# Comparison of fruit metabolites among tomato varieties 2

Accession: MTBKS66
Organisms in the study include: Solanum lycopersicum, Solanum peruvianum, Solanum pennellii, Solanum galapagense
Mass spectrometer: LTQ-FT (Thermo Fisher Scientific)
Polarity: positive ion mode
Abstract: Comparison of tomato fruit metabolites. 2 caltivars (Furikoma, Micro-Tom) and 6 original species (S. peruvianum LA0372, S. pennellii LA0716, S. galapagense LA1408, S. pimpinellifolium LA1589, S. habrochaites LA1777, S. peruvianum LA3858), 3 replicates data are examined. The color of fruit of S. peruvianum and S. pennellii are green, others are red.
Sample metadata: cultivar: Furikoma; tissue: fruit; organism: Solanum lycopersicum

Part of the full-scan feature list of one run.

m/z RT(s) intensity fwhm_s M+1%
266.232 507 2.1e4 29 -
348.070 507 1.3e4 11 -
541.281 507 1.1e4 36 -
378.025 507 8.5e3 23 -
785.312 507 8.3e3 43 -
359.745 507 7.3e3 23 -
810.343 507 4.9e3 21 -
163.060 509 3.0e3 10 -
198.185 511 1.6e4 25 -
810.948 511 4.2e3 43 -
249.209 511 2.6e3 19 -
294.264 512 2.9e4 47 -
811.372 512 5.5e3 19 -
195.088 514 1.4e4 23 -
391.284 514 1.0e4 14 -
1495.770 516 5.9e3 23 -
381.035 518 1.5e4 63 -
810.432 518 1.1e4 130 -
279.159 518 5.4e3 32 -
610.273 519 2.5e4 242 -
294.259 521 2.5e3 19 -
810.375 523 1.1e4 10 -
810.934 525 8.4e3 23 -
1102.665 525 4.2e3 23 -
378.038 526 2.3e4 58 -
309.998 526 1.1e4 102 -
359.748 526 7.1e3 21 -
540.604 526 6.2e3 59 -
753.066 526 5.5e3 16 -
269.808 526 5.5e3 17 -
610.302 526 4.3e3 23 -
266.233 528 2.4e4 33 -
376.042 528 2.0e4 5 -
818.411 528 1.6e4 139 40
287.222 528 7.7e3 24 -
168.065 528 6.8e3 19 -
269.810 528 5.7e3 19 -
1147.756 528 4.4e3 7 -
150.058 530 9.3e3 17 -
609.241 530 4.2e3 50 -
